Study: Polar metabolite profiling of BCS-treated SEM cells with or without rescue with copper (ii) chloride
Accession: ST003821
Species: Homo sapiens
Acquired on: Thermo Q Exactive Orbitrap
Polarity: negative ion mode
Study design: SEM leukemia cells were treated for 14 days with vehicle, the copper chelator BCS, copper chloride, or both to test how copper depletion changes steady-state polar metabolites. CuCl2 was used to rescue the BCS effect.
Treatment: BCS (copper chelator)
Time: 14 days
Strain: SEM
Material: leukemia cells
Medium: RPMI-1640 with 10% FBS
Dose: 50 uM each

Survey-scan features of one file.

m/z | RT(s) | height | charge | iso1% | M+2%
384.975 | 431 | 9.7e4 | - | - | -
596.960 | 432 | 1.1e5 | - | - | -
296.476 | 432 | 7.2e5 | 2 | 25 | -
195.030 | 432 | 3.7e5 | - | - | -
812.924 | 432 | 3.3e5 | - | - | -
113.024 | 432 | 2.8e5 | - | - | -
81.046 | 432 | 2.8e5 | - | - | -
169.098 | 432 | 1.6e5 | - | - | -
455.968 | 432 | 1.5e5 | - | - | -
366.970 | 432 | 1.4e5 | - | - | -
96.009 | 432 | 1.3e5 | - | - | -
834.904 | 432 | 9.7e4 | - | - | -
219.051 | 434 | 6.3e5 | - | - | -
625.952 | 434 | 5.9e5 | 1 | 30 | -
274.481 | 434 | 4.7e5 | - | - | -
122.025 | 434 | 3.2e5 | - | - | -
169.087 | 434 | 2.0e5 | - | - | -
135.971 | 434 | 1.8e5 | - | - | -
191.056 | 434 | 1.8e5 | - | - | -
243.023 | 434 | 1.8e5 | - | - | -
198.954 | 434 | 1.6e5 | - | - | -
398.958 | 434 | 1.5e5 | - | - | -
288.917 | 434 | 1.3e5 | - | - | -
458.979 | 434 | 1.1e5 | - | - | -
240.052 | 434 | 1.0e5 | - | - | -
303.036 | 435 | 1.2e6 | - | - | -
458.903 | 435 | 5.4e5 | - | - | -
331.068 | 435 | 3.1e5 | 1 | 19 | -
295.046 | 435 | 2.7e5 | - | - | -
460.901 | 435 | 2.6e5 | 1 | 18 | -
487.003 | 435 | 1.0e5 | - | - | -
259.046 | 435 | 1.7e6 | 1 | 14 | -
298.003 | 435 | 1.1e6 | 1 | 14 | -
187.098 | 435 | 6.3e5 | - | - | -
169.000 | 435 | 4.1e5 | - | - | -
163.062 | 435 | 2.1e5 | - | - | -
371.063 | 435 | 2.0e5 | - | - | -
361.079 | 435 | 1.9e5 | - | - | -
701.028 | 435 | 1.7e5 | - | - | -
159.030 | 435 | 1.5e5 | - | - | -
297.475 | 435 | 1.3e5 | - | - | -
394.751 | 435 | 1.3e5 | - | - | -
334.990 | 435 | 1.2e5 | - | - | -
793.942 | 435 | 1.1e5 | - | - | -
274.982 | 437 | 9.7e4 | - | - | -
120.070 | 437 | 2.1e6 | - | - | -
168.008 | 437 | 6.9e5 | - | - | -
230.986 | 437 | 1.8e5 | - | - | -
355.001 | 437 | 1.5e5 | - | - | -
193.008 | 437 | 1.4e5 | - | - | -
321.985 | 437 | 1.3e5 | - | - | -
161.046 | 437 | 1.3e5 | - | - | -
321.064 | 437 | 1.1e5 | - | - | -
161.036 | 437 | 1.0e5 | - | - | -
245.039 | 438 | 8.4e5 | 1 | 15 | 3
419.064 | 438 | 2.8e5 | - | - | -
124.023 | 438 | 5.7e5 | - | - | -
205.160 | 438 | 1.9e5 | - | - | -
171.041 | 438 | 1.9e5 | - | - | -
244.024 | 438 | 1.8e5 | - | - | -
213.186 | 438 | 1.8e5 | - | - | -
418.068 | 438 | 1.1e5 | - | - | -
185.969 | 438 | 1.0e5 | - | - | -
460.961 | 438 | 1.0e5 | - | - | -
444.972 | 438 | 1.0e5 | - | - | -
151.061 | 440 | 1.2e6 | - | - | -
265.074 | 440 | 1.0e6 | 1 | 8 | -
330.980 | 440 | 3.2e5 | - | - | -
163.077 | 440 | 1.8e5 | - | - | -
375.075 | 440 | 1.6e5 | - | - | -
576.918 | 440 | 1.0e5 | - | - | -
305.033 | 441 | 2.2e5 | - | - | -
369.047 | 441 | 1.5e5 | - | - | -
297.010 | 441 | 1.3e5 | - | - | -
262.065 | 441 | 1.2e5 | - | - | -
253.002 | 441 | 1.1e6 | - | - | -
208.993 | 441 | 8.1e5 | - | - | -
234.051 | 441 | 4.5e5 | - | - | -
243.032 | 441 | 4.3e5 | - | - | -
277.037 | 441 | 4.3e5 | - | - | -
304.981 | 441 | 3.5e5 | - | - | -
264.077 | 441 | 2.3e5 | - | - | -
291.053 | 441 | 2.0e5 | - | - | -
334.996 | 441 | 1.6e5 | - | - | -
72.993 | 441 | 1.6e5 | - | - | -
303.053 | 441 | 1.4e5 | - | - | -
284.268 | 441 | 1.3e5 | - | - | -
164.989 | 443 | 5.2e5 | - | - | -
142.999 | 443 | 4.0e5 | - | - | -
93.034 | 443 | 3.5e5 | - | - | -
135.045 | 443 | 2.0e5 | - | - | -
131.016 | 443 | 1.7e5 | - | - | -
395.176 | 443 | 1.4e5 | - | - | -
276.042 | 443 | 1.3e5 | - | - | -
207.024 | 443 | 1.2e5 | - | - | -
261.042 | 443 | 9.8e4 | - | - | -
627.951 | 444 | 9.9e4 | - | - | -
171.997 | 444 | 8.3e5 | - | - | -
129.092 | 444 | 5.4e5 | - | - | -
96.977 | 444 | 3.1e5 | - | - | -
566.967 | 444 | 2.6e5 | - | - | -
100.986 | 444 | 1.8e5 | - | - | -
239.060 | 444 | 1.7e5 | - | - | -
136.040 | 444 | 1.7e5 | - | - | -
180.989 | 444 | 1.3e5 | - | - | -
155.108 | 444 | 1.1e5 | - | - | -
83.014 | 444 | 1.1e5 | - | - | -
232.051 | 445 | 1.4e6 | - | - | -
166.054 | 446 | 1.4e6 | - | - | -
227.020 | 446 | 4.7e5 | - | - | -
214.036 | 446 | 3.1e5 | - | - | -
219.039 | 446 | 2.3e5 | - | - | -
207.997 | 446 | 2.3e5 | - | - | -
170.008 | 446 | 2.2e5 | - | - | -
223.009 | 446 | 1.4e5 | - | - | -
221.030 | 446 | 1.3e5 | - | - | -
201.982 | 446 | 1.1e5 | - | - | -
272.041 | 447 | 3.8e5 | - | - | -
98.025 | 447 | 2.0e5 | - | - | -
172.998 | 447 | 1.6e5 | - | - | -
304.039 | 447 | 1.6e5 | - | - | -
366.970 | 447 | 1.2e5 | - | - | -
241.145 | 447 | 1.2e5 | - | - | -
193.035 | 447 | 1.1e5 | - | - | -
285.974 | 447 | 1.1e5 | - | - | -
149.046 | 449 | 3.6e5 | - | - | -
261.149 | 449 | 1.5e5 | - | - | -
122.033 | 449 | 1.3e5 | - | - | -
155.046 | 449 | 1.1e5 | - | - | -
96.970 | 449 | 9.6e4 | - | - | -
286.970 | 450 | 4.4e5 | - | - | -
394.938 | 450 | 3.0e5 | - | - | -
753.980 | 450 | 9.8e4 | - | - | -
343.967 | 450 | 9.8e4 | - | - | -
152.035 | 450 | 9.6e4 | - | - | -
233.031 | 452 | 3.9e5 | - | - | -
164.989 | 452 | 3.4e5 | - | - | -
185.155 | 452 | 2.0e5 | - | - | -
258.921 | 452 | 1.9e5 | - | - | -
352.971 | 452 | 1.4e5 | - | - | -
80.965 | 453 | 1.1e6 | - | - | -
235.046 | 453 | 6.4e5 | 1 | 10 | -
416.947 | 453 | 5.0e5 | - | - | -
356.999 | 453 | 4.2e5 | 1 | 19 | -
345.083 | 453 | 3.6e5 | - | - | -
142.015 | 453 | 2.4e5 | - | - | -
139.051 | 453 | 1.9e5 | - | - | -
395.000 | 453 | 1.3e5 | - | - | -
199.098 | 453 | 1.3e5 | - | - | -
144.111 | 453 | 1.3e5 | - | - | -
96.009 | 453 | 1.2e5 | - | - | -
438.990 | 453 | 1.0e5 | - | - | -
432.921 | 453 | 9.6e4 | - | - | -
215.020 | 455 | 8.5e5 | - | - | -
76.970 | 455 | 5.1e5 | - | - | -
189.091 | 455 | 4.0e5 | - | - | -
291.072 | 455 | 3.7e5 | 1 | 11 | -
212.076 | 455 | 3.1e5 | - | - | -
108.996 | 455 | 2.0e5 | - | - | -
355.068 | 455 | 1.8e5 | - | - | -
127.040 | 455 | 1.5e5 | - | - | -
573.117 | 455 | 1.0e5 | - | - | -
304.049 | 455 | 1.0e5 | - | - | -
395.181 | 456 | 9.6e4 | - | - | -
204.088 | 456 | 3.6e5 | - | - | -
187.072 | 456 | 3.2e5 | - | - | -
149.010 | 456 | 1.1e5 | - | - | -
162.041 | 458 | 5.1e5 | - | - | -
144.030 | 458 | 2.2e5 | - | - | -
185.082 | 458 | 2.2e5 | - | - | -
249.171 | 458 | 1.4e5 | - | - | -
177.092 | 458 | 1.3e5 | - | - | -
103.040 | 458 | 1.3e5 | - | - | -
357.083 | 458 | 1.1e5 | - | - | -
313.021 | 458 | 1.1e5 | - | - | -
200.174 | 458 | 1.1e5 | - | - | -
516.968 | 458 | 1.1e5 | - | - | -
160.025 | 458 | 1.0e5 | - | - | -
335.002 | 459 | 2.5e5 | - | - | -
185.112 | 459 | 3.1e5 | - | - | -
784.156 | 459 | 2.6e5 | 1 | 45 | -
141.019 | 459 | 2.1e5 | - | - | -
193.072 | 459 | 2.0e5 | - | - | -
294.010 | 459 | 1.2e5 | - | - | -
199.134 | 459 | 1.0e5 | - | - | -
196.029 | 459 | 9.9e4 | - | - | -
161.036 | 459 | 9.8e4 | - | - | -
365.073 | 459 | 9.5e4 | - | - | -
334.995 | 461 | 1.5e5 | - | - | -
102.020 | 461 | 1.2e5 | - | - | -
195.030 | 461 | 1.1e5 | - | - | -
323.062 | 462 | 8.6e5 | 1 | 13 | -
313.057 | 462 | 6.3e5 | - | - | -
317.052 | 462 | 5.7e5 | 1 | 20 | -
387.058 | 462 | 2.9e5 | - | - | -
411.955 | 462 | 1.7e5 | - | - | -
249.042 | 462 | 1.5e5 | - | - | -
301.998 | 462 | 1.2e5 | - | - | -
185.057 | 462 | 4.6e5 | - | - | -
172.958 | 462 | 3.5e5 | - | - | -
215.067 | 462 | 2.2e5 | - | - | -
339.835 | 462 | 1.5e5 | - | - | -
154.947 | 462 | 1.4e5 | - | - | -
185.987 | 462 | 1.3e5 | - | - | -
236.105 | 462 | 1.3e5 | - | - | -
161.046 | 462 | 1.1e5 | - | - | -
391.573 | 462 | 9.5e4 | - | - | -
151.997 | 464 | 2.5e5 | - | - | -
163.113 | 464 | 2.2e5 | - | - | -
198.954 | 464 | 1.8e5 | - | - | -
371.987 | 464 | 1.4e5 | - | - | -
183.103 | 464 | 1.2e5 | - | - | -
80.917 | 464 | 1.2e5 | - | - | -
548.040 | 464 | 1.2e5 | - | - | -
341.832 | 465 | 1.7e5 | - | - | -
403.061 | 465 | 2.6e5 | - | - | -
316.981 | 465 | 1.7e5 | - | - | -
78.919 | 465 | 1.6e5 | - | - | -
143.035 | 465 | 1.3e5 | - | - | -
199.134 | 465 | 1.1e5 | - | - | -
204.051 | 467 | 4.0e5 | - | - | -
159.066 | 467 | 1.7e5 | - | - | -
183.012 | 467 | 1.6e5 | - | - | -
179.056 | 467 | 1.4e5 | - | - | -
395.175 | 468 | 1.2e5 | - | - | -
343.068 | 468 | 3.9e5 | 1 | 13 | -
295.886 | 468 | 3.8e5 | - | - | -
297.883 | 468 | 3.1e5 | - | - | -
531.968 | 468 | 3.0e5 | 1 | 45 | 44
323.079 | 468 | 2.6e5 | 1 | 7 | -
243.486 | 468 | 1.7e5 | - | - | -
216.051 | 468 | 1.6e5 | - | - | -
180.989 | 468 | 1.3e5 | - | - | -
379.069 | 468 | 1.3e5 | - | - | -
141.092 | 468 | 1.2e5 | - | - | -
222.765 | 468 | 1.2e5 | - | - | -
210.041 | 468 | 1.1e5 | - | - | -
322.083 | 468 | 1.1e5 | - | - | -
303.045 | 468 | 1.1e5 | - | - | -
123.902 | 468 | 9.7e4 | - | - | -
379.089 | 469 | 9.8e4 | - | - | -
165.019 | 470 | 5.8e5 | - | - | -
350.078 | 470 | 2.3e5 | - | - | -
321.083 | 470 | 1.8e5 | - | - | -
223.029 | 470 | 1.7e5 | - | - | -
421.080 | 470 | 1.5e5 | - | - | -
507.035 | 470 | 1.3e5 | - | - | -
154.015 | 470 | 1.1e5 | - | - | -
244.985 | 470 | 1.0e5 | - | - | -
336.075 | 471 | 2.4e5 | - | - | -
351.074 | 471 | 8.2e5 | 1 | 15 | -
344.976 | 471 | 6.1e5 | 1 | 10 | -
361.058 | 471 | 1.9e5 | - | - | -
343.981 | 471 | 1.8e5 | - | - | -
334.058 | 471 | 1.7e5 | - | - | -
409.079 | 471 | 1.5e5 | - | - | -
232.046 | 471 | 1.3e5 | - | - | -
262.057 | 471 | 1.2e5 | - | - | -
422.953 | 471 | 1.2e5 | - | - | -
349.090 | 471 | 1.1e5 | - | - | -
363.074 | 472 | 1.8e5 | - | - | -
361.990 | 472 | 1.1e5 | - | - | -
96.970 | 473 | 9.6e5 | - | - | -
362.054 | 473 | 4.5e5 | 1 | 19 | -
215.033 | 473 | 1.2e5 | - | - | -
140.035 | 473 | 1.1e5 | - | - | -
377.054 | 473 | 1.0e5 | - | - | -
440.965 | 474 | 1.1e5 | - | - | -
131.035 | 474 | 3.6e5 | - | - | -
239.004 | 474 | 3.0e5 | - | - | -
249.150 | 474 | 1.8e5 | - | - | -
133.087 | 474 | 1.3e5 | - | - | -
270.008 | 475 | 8.1e5 | 1 | 19 | -
389.073 | 475 | 7.1e5 | 1 | 22 | -
243.051 | 476 | 1.1e6 | 1 | 9 | -
247.994 | 476 | 3.2e5 | - | - | -
235.170 | 476 | 2.0e5 | - | - | -
223.046 | 476 | 1.8e5 | - | - | -
115.004 | 476 | 1.8e5 | - | - | -
310.003 | 476 | 1.3e5 | - | - | -
465.068 | 476 | 1.2e5 | - | - | -
283.046 | 476 | 1.1e5 | - | - | -
387.037 | 476 | 1.1e5 | - | - | -
195.030 | 476 | 1.0e5 | - | - | -
330.920 | 476 | 1.0e5 | - | - | -
431.064 | 476 | 9.9e4 | - | - | -
200.174 | 476 | 9.6e4 | - | - | -
253.093 | 476 | 9.6e4 | - | - | -
249.991 | 477 | 1.2e5 | - | - | -
201.041 | 477 | 1.4e6 | 1 | 10 | -
277.037 | 477 | 7.4e5 | 1 | 11 | -
220.983 | 477 | 4.5e5 | - | - | -
297.047 | 477 | 4.0e5 | - | - | -
407.084 | 477 | 3.7e5 | - | - | -
323.043 | 477 | 2.1e5 | - | - | -
272.054 | 477 | 2.0e5 | - | - | -
395.064 | 477 | 1.8e5 | - | - | -
319.029 | 477 | 1.4e5 | - | - | -
521.030 | 477 | 1.3e5 | - | - | -
349.058 | 477 | 9.8e4 | - | - | -
363.038 | 478 | 3.8e5 | 1 | 19 | -
249.062 | 478 | 2.4e5 | - | - | -
304.036 | 478 | 2.0e5 | - | - | -
335.076 | 478 | 1.0e5 | - | - | -
305.032 | 479 | 7.9e5 | 1 | 12 | -
376.050 | 479 | 4.6e5 | - | - | -
95.980 | 479 | 4.2e5 | - | - | -
362.986 | 479 | 2.0e5 | - | - | -
163.082 | 479 | 1.7e5 | - | - | -
307.067 | 479 | 1.6e5 | - | - | -
276.041 | 479 | 1.6e5 | - | - | -
222.062 | 479 | 1.5e5 | - | - | -
266.002 | 479 | 1.4e5 | - | - | -
431.031 | 479 | 1.1e5 | - | - | -
94.925 | 479 | 1.0e5 | - | - | -
372.079 | 479 | 1.0e5 | - | - | -
134.988 | 479 | 9.6e4 | - | - | -
319.048 | 480 | 1.1e5 | - | - | -
291.053 | 480 | 1.4e6 | 1 | 9 | -
266.998 | 480 | 6.9e5 | - | - | -
328.060 | 480 | 5.6e5 | - | - | -
437.094 | 480 | 4.0e5 | - | - | -
353.053 | 480 | 3.4e5 | - | - | -
309.052 | 480 | 3.2e5 | - | - | -
290.056 | 480 | 2.7e5 | - | - | -
229.959 | 480 | 2.2e5 | - | - | -
162.839 | 480 | 2.2e5 | - | - | -
226.012 | 480 | 1.9e5 | - | - | -
562.065 | 480 | 1.9e5 | - | - | -
247.063 | 480 | 1.7e5 | - | - | -
134.018 | 480 | 1.7e5 | - | - | -
189.041 | 480 | 1.6e5 | - | - | -
86.025 | 480 | 1.6e5 | - | - | -
389.053 | 480 | 1.4e5 | - | - | -
127.021 | 480 | 1.4e5 | - | - | -
355.052 | 480 | 1.3e5 | - | - | -
287.053 | 480 | 1.3e5 | - | - | -
451.090 | 480 | 1.1e5 | - | - | -
364.070 | 481 | 9.8e4 | - | - | -
349.039 | 481 | 1.6e6 | 1 | 18 | -
163.017 | 481 | 7.1e5 | - | - | -
199.805 | 481 | 3.4e5 | - | - | -
394.009 | 481 | 2.1e5 | - | - | -
365.013 | 481 | 2.0e5 | - | - | -
92.928 | 481 | 2.0e5 | - | - | -
343.052 | 481 | 1.8e5 | - | - | -
580.980 | 481 | 1.3e5 | - | - | -
354.068 | 481 | 1.0e5 | - | - | -
335.001 | 483 | 2.1e5 | - | - | -
578.931 | 483 | 2.1e5 | - | - | -
293.069 | 483 | 1.4e6 | 1 | 4 | -
369.013 | 483 | 9.4e5 | 1 | 11 | -
197.808 | 483 | 8.2e5 | - | - | -
132.868 | 483 | 5.5e5 | - | - | -
134.895 | 483 | 4.1e5 | - | - | -
292.072 | 483 | 3.5e5 | - | - | -
449.007 | 483 | 3.3e5 | - | - | -
352.059 | 483 | 2.6e5 | - | - | -
446.991 | 483 | 2.6e5 | - | - | -
558.998 | 483 | 2.4e5 | - | - | -
365.085 | 483 | 2.0e5 | - | - | -
535.053 | 483 | 1.8e5 | - | - | -
402.991 | 483 | 1.8e5 | - | - | -
237.023 | 483 | 1.7e5 | - | - | -
185.987 | 483 | 1.6e5 | - | - | -
233.047 | 483 | 1.3e5 | - | - | -
85.010 | 483 | 1.3e5 | - | - | -
539.083 | 483 | 1.3e5 | - | - | -
423.078 | 483 | 1.3e5 | - | - | -
355.069 | 484 | 1.8e5 | - | - | -
375.086 | 484 | 1.2e5 | - | - | -
371.029 | 484 | 1.2e6 | 1 | 12 | -
373.045 | 484 | 8.1e5 | - | - | -
145.014 | 484 | 3.8e5 | - | - | -
537.068 | 484 | 2.0e5 | - | - | -
213.982 | 484 | 1.9e5 | - | - | -
418.996 | 484 | 1.7e5 | - | - | -
353.090 | 484 | 1.5e5 | - | - | -
260.049 | 484 | 1.5e5 | - | - | -
294.008 | 484 | 1.2e5 | - | - | -
350.017 | 484 | 1.2e5 | - | - | -
353.019 | 486 | 3.1e5 | - | - | -
451.022 | 486 | 2.1e5 | - | - | -
299.062 | 486 | 2.0e6 | - | - | -
201.052 | 486 | 2.0e6 | - | - | -
211.001 | 486 | 1.2e6 | - | - | -
353.070 | 486 | 8.9e5 | - | - | -
118.051 | 486 | 3.5e5 | - | - | -
355.034 | 486 | 3.2e5 | - | - | -
374.113 | 486 | 2.8e5 | - | - | -
289.056 | 486 | 2.7e5 | - | - | -
312.071 | 486 | 2.5e5 | - | - | -
280.983 | 486 | 2.3e5 | - | - | -
258.023 | 486 | 1.7e5 | - | - | -
369.045 | 486 | 1.6e5 | - | - | -
408.981 | 486 | 1.4e5 | - | - | -
342.020 | 487 | 9.6e4 | - | - | -
134.987 | 487 | 1.3e6 | - | - | -
349.014 | 487 | 7.3e5 | - | - | -
195.811 | 487 | 5.2e5 | - | - | -
